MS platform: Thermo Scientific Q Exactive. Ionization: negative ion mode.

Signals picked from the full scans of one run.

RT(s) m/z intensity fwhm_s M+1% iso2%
703 100.933 7.5e4 10 - -
703 157.050 4.9e4 37 - -
703 126.859 3.8e4 30 - -
704 135.895 1.8e5 29 - -
704 222.015 1.7e5 31 - -
704 173.056 1.2e5 7 - -
704 356.171 1.1e5 23 - -
704 157.098 1.0e5 13 - -
704 215.033 7.5e4 14 - -
704 139.043 7.3e4 14 - -
704 280.078 6.5e4 14 - -
704 137.892 6.4e4 21 - -
704 164.035 6.3e4 27 - -
704 96.977 6.3e4 30 - -
704 121.014 6.3e4 23 - -
704 122.025 6.2e4 21 - -
704 252.978 5.7e4 28 - -
704 225.051 5.6e4 13 - -
704 295.125 5.6e4 10 - -
704 220.971 5.3e4 18 - -
704 304.039 5.2e4 13 - -
704 187.107 4.1e4 101 - -
704 180.030 4.1e4 37 - -
704 74.999 3.9e4 17 - -
706 171.066 2.1e5 11 - -
706 174.030 2.0e5 18 - -
706 92.928 1.4e5 17 - -
706 121.944 7.9e4 23 - -
706 262.028 5.7e4 16 - -
706 176.027 5.3e4 17 - -
706 173.957 5.2e4 19 - -
706 217.836 4.9e4 31 - -
706 242.052 4.7e4 17 - -
707 225.015 2.5e5 20 - -
707 210.931 1.6e5 21 - -
707 166.014 8.9e4 33 - -
707 94.925 7.1e4 21 - -
707 192.911 4.2e4 19 - -
707 177.030 3.9e4 26 - -
708 166.983 1.3e5 48 - -
708 195.906 8.7e4 27 - -
708 127.076 8.4e4 17 - -
708 290.037 4.2e4 14 - -
710 154.947 2.7e5 21 - -
710 232.979 7.5e4 28 - -
710 224.056 7.1e4 9 - -
710 314.053 5.9e4 14 - -
710 209.934 5.7e4 14 - -
711 278.000 2.8e5 30 - -
711 286.912 6.3e4 16 - -
711 188.905 6.2e4 31 - -
711 232.925 4.8e4 16 - -
713 99.006 2.8e5 31 - -
713 165.019 2.8e5 13 8 -
713 236.953 1.8e5 28 - -
713 196.994 1.6e5 28 - -
713 181.009 1.5e5 17 - -
713 250.981 1.4e5 28 - -
713 313.931 1.0e5 14 - -
713 139.999 5.9e4 6 - -
713 272.883 5.7e4 16 - -
713 246.981 5.5e4 24 - -
713 193.911 5.1e4 26 - -
714 201.049 9.8e4 16 - -
714 204.970 8.6e4 14 - -
714 101.981 5.6e4 19 - -
714 151.948 3.8e4 23 - -
716 188.939 1.2e5 6 - -
716 239.060 6.7e4 6 - -
719 187.097 9.9e4 7 - -
719 143.991 8.2e4 20 - -
719 320.047 6.9e4 6 - -
719 256.995 4.8e4 14 - -
720 347.140 8.8e4 7 - -
721 348.139 3.1e5 11 10 -
721 116.972 1.6e5 29 - -
721 312.988 1.3e5 18 - -
721 118.969 5.1e4 33 - -
721 219.008 4.0e4 24 - -
723 285.001 2.0e5 9 - -
723 225.054 8.7e4 6 - -
723 283.141 7.9e4 13 - -
723 192.958 5.7e4 11 - -
723 225.026 4.0e4 6 - -
724 207.058 1.1e5 11 - -
724 145.030 1.1e5 17 - -
724 289.050 1.0e5 14 - -
724 475.133 7.1e4 13 - -
724 229.009 4.6e4 14 - -
726 72.993 3.6e5 9 - -
726 205.051 1.2e5 15 - -
726 158.939 1.1e5 13 - -
726 160.089 1.1e5 18 - -
726 469.224 5.4e4 8 - -
726 240.155 5.4e4 11 - -
726 377.079 5.3e4 11 - -
726 331.097 5.2e4 7 - -
726 158.033 5.2e4 11 - -
726 156.005 5.0e4 51 - -
726 265.002 4.3e4 13 - -
726 127.001 4.1e4 29 - -
726 425.068 4.0e4 13 - -
726 251.097 3.7e4 20 - -
727 407.136 7.0e4 13 - -
727 128.004 7.0e4 7 - -
727 212.835 5.6e4 18 - -
727 251.048 4.2e4 11 - -
727 200.087 4.1e4 17 - -
727 330.114 4.1e4 18 - -
727 185.118 4.0e4 14 - -
727 269.058 3.9e4 6 - -
727 197.093 3.9e4 10 - -
727 283.053 3.9e4 8 - -
727 97.029 3.8e4 8 - -
729 470.228 3.1e5 15 - -
729 77.015 2.3e5 10 - -
729 382.145 1.0e5 24 - -
729 150.002 8.0e4 60 - -
729 72.009 7.5e4 14 - -
729 305.023 6.5e4 13 - -
729 326.097 5.4e4 28 - -
729 543.192 4.3e4 8 - -
730 250.076 3.7e5 21 - -
730 564.233 1.5e5 28 - -
730 223.020 1.3e5 17 - -
730 299.006 1.0e5 17 - -
730 199.055 9.9e4 13 - -
730 246.065 7.1e4 15 - -
730 130.135 5.9e4 13 - -
730 281.037 5.5e4 19 - -
730 221.015 5.2e4 15 - -
730 433.160 5.1e4 19 - -
731 334.127 2.3e5 25 - -
731 365.146 1.7e5 21 - -
731 155.027 1.0e5 23 - -
731 249.068 9.9e4 34 - -
731 267.000 7.1e4 32 - -
731 122.025 5.7e4 22 - -
733 123.004 3.4e5 8 - -
733 166.996 2.8e5 10 - -
733 219.046 2.4e5 24 - -
733 105.003 2.3e5 10 - -
733 222.943 2.1e5 7 - -
733 370.930 2.0e5 7 - -
733 148.996 1.9e5 10 - -
733 183.992 1.9e5 18 - -
733 277.087 1.5e5 24 - -
733 174.037 1.4e5 21 - -
733 301.152 1.2e5 18 - -
733 136.024 9.5e4 19 - -
733 136.000 8.9e4 18 - -
733 402.161 7.8e4 8 - -
733 89.991 6.5e4 17 - -
733 196.025 5.5e4 6 - -
734 74.003 4.0e5 7 - -
734 184.152 2.4e5 10 - -
734 101.024 2.3e5 34 - -
734 149.113 2.0e5 11 - -
734 185.039 1.2e5 12 - -
734 270.092 7.8e4 19 - -
734 185.028 7.6e4 17 - -
734 261.083 6.4e4 29 - -
734 274.087 6.1e4 7 - -
734 154.001 4.3e4 18 - -
736 167.134 3.2e5 7 - -
736 225.054 2.6e5 21 - -
736 223.156 2.0e5 18 - -
736 185.050 1.5e5 19 - -
736 350.155 1.4e5 18 - -
736 152.055 1.2e5 24 - -
736 200.020 8.3e4 7 - -
736 90.046 8.0e4 7 - -
736 232.013 7.7e4 22 - -
736 249.076 7.4e4 14 - -
736 185.123 7.0e4 18 - -
736 224.056 6.7e4 15 - -
737 105.072 3.1e5 19 - -
737 77.015 3.1e5 43 - -
737 86.051 2.6e5 18 - -
737 370.933 2.2e5 12 - -
737 215.033 2.1e5 26 - -
737 222.944 1.8e5 26 - -
737 161.045 1.6e5 7 - -
737 165.059 1.5e5 10 - -
737 221.154 1.4e5 21 - -
737 185.106 1.4e5 18 - -
737 136.001 1.1e5 21 - -
737 480.262 8.5e4 28 - -
737 168.066 8.3e4 8 - -
737 147.048 8.2e4 14 - -
737 91.003 8.2e4 6 - -
737 242.052 8.2e4 18 - -
737 154.002 7.7e4 18 - -
737 102.019 7.1e4 8 - -
737 331.182 6.5e4 15 - -
737 150.059 6.1e4 12 - -
737 92.026 5.6e4 17 - -
738 143.023 3.4e5 29 - -
738 119.035 1.9e5 29 - -
738 365.140 1.8e5 19 - -
